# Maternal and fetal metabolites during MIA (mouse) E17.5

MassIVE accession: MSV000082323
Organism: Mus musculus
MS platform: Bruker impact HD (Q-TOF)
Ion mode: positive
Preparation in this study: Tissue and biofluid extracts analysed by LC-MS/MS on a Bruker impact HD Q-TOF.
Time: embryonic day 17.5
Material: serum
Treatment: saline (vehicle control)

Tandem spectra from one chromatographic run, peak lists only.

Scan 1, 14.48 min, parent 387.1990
387.1987	999
385.2600	359
216.9227	201
341.1963	119
218.9221	91
285.1875	39
318.9888	39
342.7361	34
355.1363	34
342.7784	33
147.9888	31
222.1307	31
82.9445	30
223.0063	30
260.0127	30
235.1391	27
287.1295	27
385.1980	27

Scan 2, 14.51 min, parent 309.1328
309.1292	999
80.9473	160
226.9536	153
82.9438	137
194.0428	87
162.0479	83
184.8839	77
282.8484	73
136.0497	70
307.1106	67
307.2655	67
263.1600	63
242.9048	60
135.0031	57
226.9846	53
260.8828	47
268.3135	40
307.1817	40

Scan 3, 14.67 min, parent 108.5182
98.0130	999
106.0152	490
86.0050	444
97.0087	418
107.0125	320
96.0342	274
97.9516	274
87.0038	268
89.0154	261
100.0188	209
96.0095	196
88.0058	150

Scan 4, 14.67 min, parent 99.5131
97.0104	999
88.0057	231
78.9997	73
89.0033	36
87.0088	32
91.0046	32
96.0118	31

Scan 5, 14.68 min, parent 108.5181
98.0151	999
96.0099	677
87.0054	588
97.0108	245
88.0065	214
106.0152	184
105.0175	165
86.0067	117
78.0049	88
89.0008	77
103.9216	75
92.9510	71
83.9980	63
89.9564	63
100.0089	63
86.8877	59
95.0116	57
89.1090	54

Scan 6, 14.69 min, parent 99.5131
97.0097	999
88.0054	419
87.0042	102
98.0052	79
96.0081	52
74.9393	40
89.0006	32
90.9991	31

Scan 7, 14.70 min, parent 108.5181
96.0099	999
87.0049	831
98.0134	256
105.0151	218
86.0053	178
88.0018	150
97.0108	112
77.0018	111
106.0144	89
98.9521	78
99.0121	76
90.9492	56
97.8541	55
84.0023	51
98.1022	37
77.9994	36
82.0108	36
99.9479	34

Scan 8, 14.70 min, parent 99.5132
97.0104	999
88.0047	595
96.0091	380
98.0082	250
87.0049	249
74.9430	121
90.9496	121
78.0056	59
94.9469	39

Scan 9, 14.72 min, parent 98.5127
96.0099	999
87.0043	740
97.0115	574
95.0127	108
86.0098	88
88.0066	83
90.9474	70
84.0000	60
89.0050	52
95.9764	45

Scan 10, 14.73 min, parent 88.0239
86.0074	999
77.9995	575
81.9383	192

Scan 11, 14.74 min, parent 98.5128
96.0105	999
87.0049	906
97.0101	158
86.0070	127
88.0050	115
95.0107	104
90.9469	88
95.9767	59
88.9511	57
90.9690	57
80.1096	50
76.9948	43
89.0147	39

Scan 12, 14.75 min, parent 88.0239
86.0059	999
86.5055	216
85.5988	166

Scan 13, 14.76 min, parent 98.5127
87.0049	999
96.0102	807
97.0103	186
77.9976	96
90.9503	65
85.9399	39
86.9835	31
94.9591	31

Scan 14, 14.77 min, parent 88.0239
77.9970	999
86.0060	880

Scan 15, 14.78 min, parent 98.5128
87.0055	999
96.0101	887
78.0000	89
90.9455	85
86.0073	76
95.0110	72
82.9981	69
97.0108	55
88.0084	36
85.9117	33

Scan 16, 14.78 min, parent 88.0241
77.9995	999

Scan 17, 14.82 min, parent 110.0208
87.0047	999
96.0100	849
99.0138	291
110.0206	90
98.0124	86
97.0103	74
105.0151	65
86.0074	64
78.0014	57
95.0133	44
108.0185	34
99.9495	31
107.0182	30

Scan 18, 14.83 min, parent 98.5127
96.0102	999
87.0044	946
78.0008	85
90.9488	63
86.0091	44
97.0066	43
95.0127	39

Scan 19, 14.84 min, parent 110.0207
87.0049	999
96.0099	701
99.0140	266
98.0145	123
105.0158	82
77.9988	71
97.0117	52
86.0067	51
110.0216	43
95.0114	35
99.9475	35
108.0189	35
90.9478	32

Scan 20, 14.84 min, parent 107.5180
86.0078	999
98.0152	339
87.0032	281
95.0119	239
104.0163	202
97.9511	194
88.0094	136
96.0091	128
77.0032	120
94.8921	120
95.0314	116
81.9986	107
90.9029	103
97.9319	78
98.1111	78
97.8842	70
88.9511	66
89.9388	58

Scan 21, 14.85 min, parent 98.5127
96.0102	999
87.0046	868
90.9485	82
77.9992	70
86.0048	33

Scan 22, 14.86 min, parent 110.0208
87.0048	999
96.0099	752
99.0146	314
98.0150	109
105.0143	83
110.0212	76
78.0000	64
86.0078	58
95.0124	53
108.0185	42
97.0117	30

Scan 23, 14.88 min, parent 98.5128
87.0052	999
96.0100	912
77.9998	62
95.0126	47
86.0068	38

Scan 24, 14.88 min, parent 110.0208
87.0048	999
96.0100	707
99.0137	301
98.0137	142
110.0205	113
78.0001	81
105.0145	73
86.0071	49
99.9482	34
90.9488	33

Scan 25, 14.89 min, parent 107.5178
86.0062	999
95.0101	655
87.0062	420
96.0093	344
98.0116	201
97.9507	155
102.0236	151
82.0003	130
97.0087	109
99.0145	92
85.9051	88
90.9471	76
92.9880	71
97.9125	55
86.0935	46

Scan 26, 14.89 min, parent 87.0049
87.0043	999
77.0023	766

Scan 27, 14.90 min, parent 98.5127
87.0049	999
96.0104	827
95.0121	52
90.9501	51
86.0075	45

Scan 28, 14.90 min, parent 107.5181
86.0069	999
87.0053	593
96.0096	593
95.0138	187
104.0231	150
87.0900	115
89.9514	72

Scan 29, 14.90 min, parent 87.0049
87.0014	999
77.0004	233

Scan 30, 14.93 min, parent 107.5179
86.0069	999
96.0112	532
95.0114	525
98.0147	330
87.0050	286
90.0262	145
77.0030	108
105.0147	98
82.0012	77
99.0770	74
86.0389	71
97.9513	61
98.9500	47
88.9545	44

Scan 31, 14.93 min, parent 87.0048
87.0050	999
76.5500	146

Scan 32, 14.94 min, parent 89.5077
87.0048	999
77.9991	51
86.0062	51

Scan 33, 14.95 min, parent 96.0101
87.0048	999
96.0102	524
86.0062	91
77.9996	60

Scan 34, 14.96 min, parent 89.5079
87.0054	999
78.0038	51
88.0041	49
79.9990	47
74.9379	32

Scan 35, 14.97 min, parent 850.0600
808.0001	999
808.9985	359
675.9752	270
431.9460	183
256.9705	165
543.9603	146
756.8727	142
693.9755	138
319.9317	123
574.9887	116
348.9766	109
412.9577	109
287.8884	105
502.6939	105
509.7239	105
636.9891	101
524.9426	97
554.0052	94

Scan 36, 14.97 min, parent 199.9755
158.9617	999
176.9717	968
114.9707	942
128.9507	554
153.9566	363
146.9643	329
90.9475	207
135.9446	179
115.9635	160
135.9287	160
124.9659	128
178.9709	128
132.9971	122
176.0210	103
105.9538	91
135.9150	91
97.9714	88
156.9850	88

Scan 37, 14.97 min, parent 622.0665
247.9373	999
393.9710	999
282.8918	788
285.9456	788
287.9496	701
370.3141	683
267.9414	648
292.9206	648
477.9696	596
540.0005	578
289.9402	508
329.9641	508
125.9924	491
250.9148	491
349.9458	473
303.9570	455
413.9637	455
174.9084	438

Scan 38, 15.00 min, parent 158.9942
141.9579	999
113.9651	889
114.9734	838
128.9510	832
97.9698	548
90.9485	478
135.9456	442
146.9619	405
107.9504	384
153.9585	305
115.9798	219
118.9404	180
147.9654	168
125.9628	158
137.9862	149
115.9628	146
74.9342	134
133.9476	113
